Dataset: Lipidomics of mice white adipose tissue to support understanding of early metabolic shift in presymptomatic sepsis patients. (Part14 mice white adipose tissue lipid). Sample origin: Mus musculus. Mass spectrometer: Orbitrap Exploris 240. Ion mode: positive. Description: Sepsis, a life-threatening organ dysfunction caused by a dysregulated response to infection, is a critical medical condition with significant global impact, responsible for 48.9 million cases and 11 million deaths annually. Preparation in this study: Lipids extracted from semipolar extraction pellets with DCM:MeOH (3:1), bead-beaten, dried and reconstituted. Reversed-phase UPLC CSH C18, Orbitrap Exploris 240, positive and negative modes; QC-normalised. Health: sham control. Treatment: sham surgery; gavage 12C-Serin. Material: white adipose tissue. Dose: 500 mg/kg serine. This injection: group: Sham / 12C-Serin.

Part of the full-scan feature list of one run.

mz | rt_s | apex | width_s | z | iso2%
1199.138 | 843 | 2.7e6 | 5 | 1 | 44
1202.226 | 843 | 2.5e6 | 3 | - | -
1198.141 | 843 | 2.3e6 | 5 | - | -
1370.363 | 843 | 2.2e6 | 8 | 1 | -
1197.138 | 843 | 1.8e6 | 5 | - | -
1178.383 | 843 | 1.6e6 | 3 | - | -
876.267 | 843 | 1.6e6 | 3 | 1 | -
1177.037 | 843 | 1.5e6 | 4 | - | -
1262.368 | 843 | 1.5e6 | 3 | - | -
1140.735 | 843 | 1.5e6 | 3 | 1 | -
949.200 | 843 | 1.5e6 | 4 | 1 | -
1247.286 | 843 | 1.0e6 | 3 | - | -
610.625 | 843 | 7.1e5 | 10 | - | -
1446.159 | 843 | 6.4e5 | 7 | 1 | -
1207.298 | 843 | 6.7e6 | 5 | - | -
1102.318 | 843 | 5.0e6 | 5 | 1 | 96
1081.236 | 843 | 4.0e6 | 5 | 1 | 41
1206.305 | 843 | 3.8e6 | 5 | - | -
1080.242 | 843 | 3.1e6 | 4 | - | -
1095.217 | 843 | 2.6e6 | 5 | 1 | 100
1159.184 | 843 | 2.4e6 | 3 | 1 | -
1373.360 | 843 | 2.1e6 | 12 | 1 | -
1079.233 | 843 | 2.1e6 | 4 | - | -
1039.251 | 843 | 1.8e6 | 4 | - | -
1041.257 | 843 | 1.2e6 | 3 | - | -
926.269 | 843 | 1.2e6 | 10 | - | -
1345.241 | 843 | 1.1e6 | 10 | 1 | -
1402.239 | 843 | 7.8e5 | 6 | - | -
1071.134 | 843 | 7.4e5 | 3 | - | -
1404.238 | 843 | 6.5e5 | 3 | - | -
952.197 | 843 | 6.4e5 | 3 | - | -
1042.227 | 843 | 5.3e5 | 4 | - | -
722.528 | 844 | 1.4e6 | 20 | - | -
594.602 | 844 | 1.1e6 | 3 | - | -
1450.158 | 844 | 7.3e5 | 5 | - | -
1348.237 | 844 | 6.6e5 | 6 | - | -
968.225 | 845 | 5.5e6 | 3 | 1 | 30
967.227 | 845 | 5.2e6 | 3 | - | -
966.226 | 845 | 5.1e6 | 3 | - | -
654.567 | 845 | 4.1e6 | 6 | 1 | -
1479.243 | 845 | 2.7e6 | 10 | - | -
593.598 | 845 | 1.8e6 | 5 | - | -
666.688 | 845 | 1.7e6 | 5 | 1 | -
1132.276 | 845 | 1.1e6 | 8 | 1 | -
659.522 | 845 | 1.1e6 | 5 | - | -
704.213 | 845 | 8.6e5 | 9 | 1 | -
1022.288 | 845 | 6.7e5 | 3 | - | -
1002.286 | 845 | 1.4e6 | 3 | - | -
1481.241 | 845 | 1.3e6 | 9 | 1 | -
1023.289 | 845 | 7.9e5 | 3 | - | -
778.231 | 845 | 7.1e5 | 10 | - | -
1140.210 | 846 | 1.5e6 | 4 | 1 | -
1026.283 | 846 | 1.4e6 | 3 | 1 | 97
1421.273 | 846 | 8.6e5 | 10 | 1 | -
638.656 | 846 | 8.4e5 | 9 | - | -
1462.211 | 847 | 7.4e5 | 9 | 1 | -
1473.342 | 847 | 6.6e5 | 7 | - | -
1431.333 | 847 | 5.2e5 | 3 | - | -
1158.289 | 847 | 6.1e6 | 4 | 1 | -
1010.253 | 847 | 1.6e6 | 5 | 1 | 103
1099.215 | 847 | 1.4e6 | 8 | 1 | 99
1300.345 | 847 | 9.5e5 | 5 | 1 | -
1118.406 | 847 | 9.2e5 | 3 | - | -
1117.407 | 847 | 7.9e5 | 3 | - | -
1190.309 | 848 | 6.5e6 | 5 | 1 | -
1252.224 | 848 | 4.2e6 | 6 | 1 | 55
1143.263 | 848 | 3.2e6 | 3 | - | -
1250.224 | 848 | 3.2e6 | 4 | 1 | -
1354.253 | 848 | 3.1e6 | 6 | 1 | 95
1142.267 | 848 | 2.3e6 | 3 | - | -
1137.172 | 848 | 2.1e6 | 4 | 1 | 70
708.512 | 848 | 1.7e6 | 11 | - | -
878.266 | 848 | 1.3e6 | 3 | - | -
1117.082 | 848 | 1.3e6 | 3 | 1 | -
1334.221 | 848 | 1.2e6 | 7 | - | -
1104.302 | 848 | 1.1e6 | 4 | - | -
1306.292 | 848 | 8.7e5 | 5 | 1 | -
1228.221 | 848 | 8.4e5 | 3 | - | -
1124.195 | 848 | 7.2e5 | 6 | - | -
1009.167 | 848 | 7.0e5 | 3 | - | -
1155.183 | 848 | 6.8e5 | 5 | - | -
1262.357 | 849 | 4.2e6 | 3 | 1 | -
982.253 | 849 | 3.7e6 | 4 | 1 | 90
1024.341 | 849 | 2.8e6 | 3 | 1 | 100
1371.270 | 849 | 1.9e6 | 7 | 1 | 32
1100.302 | 849 | 1.7e6 | 5 | 1 | -
1053.373 | 849 | 1.7e6 | 3 | 1 | 65
1052.372 | 849 | 1.3e6 | 3 | - | -
1039.354 | 849 | 1.2e6 | 3 | - | -
1038.354 | 849 | 1.0e6 | 3 | - | -
778.589 | 849 | 7.1e5 | 9 | - | -
1103.220 | 849 | 6.6e5 | 3 | - | -
892.206 | 849 | 5.7e5 | 3 | - | -
1348.154 | 849 | 5.1e5 | 4 | - | -
1294.286 | 849 | 1.1e6 | 4 | - | -
1156.183 | 849 | 9.6e5 | 5 | 1 | -
389.397 | 849 | 8.4e5 | 9 | - | -
629.196 | 849 | 8.2e5 | 10 | - | -
1119.361 | 849 | 6.1e5 | 3 | - | -
1204.238 | 850 | 8.3e6 | 4 | 1 | 69
1218.256 | 850 | 6.1e6 | 4 | - | -
1202.226 | 850 | 2.5e6 | 3 | 1 | -
1183.418 | 850 | 2.4e6 | 3 | 1 | 70
1182.416 | 850 | 1.9e6 | 3 | - | -
1159.185 | 850 | 1.5e6 | 3 | 1 | -
1349.156 | 850 | 8.9e5 | 5 | 1 | -
1256.334 | 850 | 5.4e5 | 3 | - | -
685.538 | 851 | 7.7e6 | 3 | 1 | -
701.511 | 851 | 3.5e6 | 3 | - | -
708.612 | 851 | 2.7e6 | 5 | - | -
722.629 | 851 | 2.6e6 | 3 | - | -
892.299 | 851 | 1.4e6 | 3 | - | -
685.436 | 851 | 1.1e6 | 10 | - | -
1069.132 | 851 | 9.1e5 | 3 | 1 | -
1274.251 | 851 | 7.0e5 | 5 | - | -
736.644 | 851 | 4.6e6 | 3 | 1 | -
888.304 | 851 | 4.1e6 | 3 | 1 | 74
770.258 | 851 | 2.7e6 | 3 | 1 | 54
1446.381 | 851 | 1.8e6 | 5 | 1 | -
1252.326 | 851 | 9.4e5 | 3 | 1 | -
1280.369 | 852 | 6.0e6 | 10 | 1 | 104
759.259 | 852 | 2.3e6 | 4 | - | -
1192.248 | 852 | 1.9e6 | 2 | - | -
1268.344 | 852 | 1.5e6 | 16 | 1 | -
1444.375 | 852 | 1.4e6 | 3 | - | -
1449.379 | 852 | 1.4e6 | 9 | - | -
355.070 | 853 | 4.9e6 | 4 | - | -
758.258 | 853 | 2.9e6 | 5 | - | -
711.554 | 853 | 2.2e6 | 6 | - | -
760.258 | 853 | 2.1e6 | 3 | - | -
227.451 | 853 | 1.7e6 | 5 | - | -
1259.330 | 853 | 6.0e6 | 3 | 1 | 100
1335.393 | 853 | 5.5e6 | 4 | - | -
1296.624 | 853 | 5.4e6 | 3 | - | -
203.086 | 853 | 5.0e6 | 5 | - | -
299.062 | 853 | 4.8e6 | 3 | - | -
1296.104 | 853 | 4.3e6 | 4 | - | -
1263.327 | 853 | 4.1e6 | 2 | 1 | -
1279.343 | 853 | 3.1e6 | 3 | - | -
268.978 | 853 | 2.7e6 | 5 | - | -
285.010 | 853 | 2.3e6 | 5 | - | -
324.097 | 853 | 2.1e6 | 4 | 2 | -
323.597 | 853 | 1.9e6 | 4 | - | -
323.835 | 853 | 1.9e6 | 5 | - | -
323.847 | 853 | 1.8e6 | 5 | - | -
323.585 | 853 | 1.8e6 | 3 | - | -
324.335 | 853 | 1.7e6 | 4 | - | -
445.120 | 853 | 1.6e6 | 5 | - | -
1353.536 | 853 | 1.5e6 | 4 | - | -
1310.381 | 853 | 1.5e6 | 4 | - | -
1295.205 | 854 | 8.3e6 | 3 | - | -
1321.379 | 854 | 5.3e6 | 3 | - | -
359.029 | 854 | 5.1e6 | 4 | 1 | -
1320.381 | 854 | 3.4e6 | 3 | - | -
429.089 | 854 | 1.9e6 | 4 | - | -
324.346 | 854 | 1.7e6 | 4 | - | -
762.661 | 854 | 1.6e6 | 5 | - | -
1193.256 | 854 | 1.3e6 | 18 | - | -
1191.262 | 854 | 1.2e6 | 23 | - | -
702.214 | 855 | 1.8e6 | 144 | - | -
634.614 | 855 | 1.4e6 | 3 | - | -
1356.319 | 855 | 3.5e6 | 6 | - | -
1414.376 | 855 | 2.4e6 | 5 | - | -
1412.379 | 855 | 2.0e6 | 4 | - | -
815.700 | 856 | 6.0e6 | 5 | 1 | -
732.613 | 856 | 1.4e6 | 5 | - | -
1000.293 | 856 | 1.4e6 | 4 | 1 | -
1277.412 | 856 | 1.3e6 | 3 | 1 | -
1160.346 | 857 | 4.2e6 | 3 | 1 | -
1254.330 | 857 | 1.0e6 | 3 | - | -
1392.185 | 857 | 7.2e5 | 7 | - | -
635.502 | 857 | 5.3e6 | 4 | 1 | 17
1308.299 | 857 | 1.8e6 | 6 | 1 | 105
1084.304 | 857 | 1.7e6 | 5 | 1 | -
1444.378 | 857 | 1.5e6 | 6 | 1 | -
1447.380 | 857 | 1.4e6 | 6 | 1 | -
924.270 | 857 | 1.3e6 | 36 | - | -
313.274 | 857 | 1.3e6 | 3 | - | -
341.305 | 857 | 1.1e6 | 3 | - | -
926.269 | 857 | 1.1e6 | 22 | - | -
983.259 | 857 | 1.0e6 | 6 | - | -
705.501 | 857 | 7.2e5 | 6 | - | -
1387.287 | 858 | 4.6e6 | 18 | - | -
1086.305 | 858 | 1.9e6 | 5 | - | -
1333.223 | 858 | 1.6e6 | 16 | - | -
1342.335 | 858 | 1.6e6 | 6 | - | -
1098.321 | 858 | 1.5e6 | 5 | - | -
687.513 | 858 | 1.4e6 | 5 | 1 | -
1329.314 | 858 | 1.2e6 | 8 | 1 | -
703.214 | 858 | 1.1e6 | 36 | - | -
1402.244 | 858 | 7.4e5 | 10 | - | -
565.567 | 858 | 6.4e5 | 16 | - | -
723.531 | 858 | 6.3e5 | 6 | - | -
1373.269 | 858 | 5.7e5 | 10 | - | -
1112.340 | 858 | 4.9e6 | 4 | - | -
1122.241 | 858 | 4.3e6 | 10 | 1 | -
1099.327 | 858 | 2.1e6 | 5 | 1 | 97
1284.281 | 858 | 1.6e6 | 5 | - | -
1233.376 | 858 | 1.3e6 | 3 | - | -
1076.304 | 858 | 1.1e6 | 12 | - | -
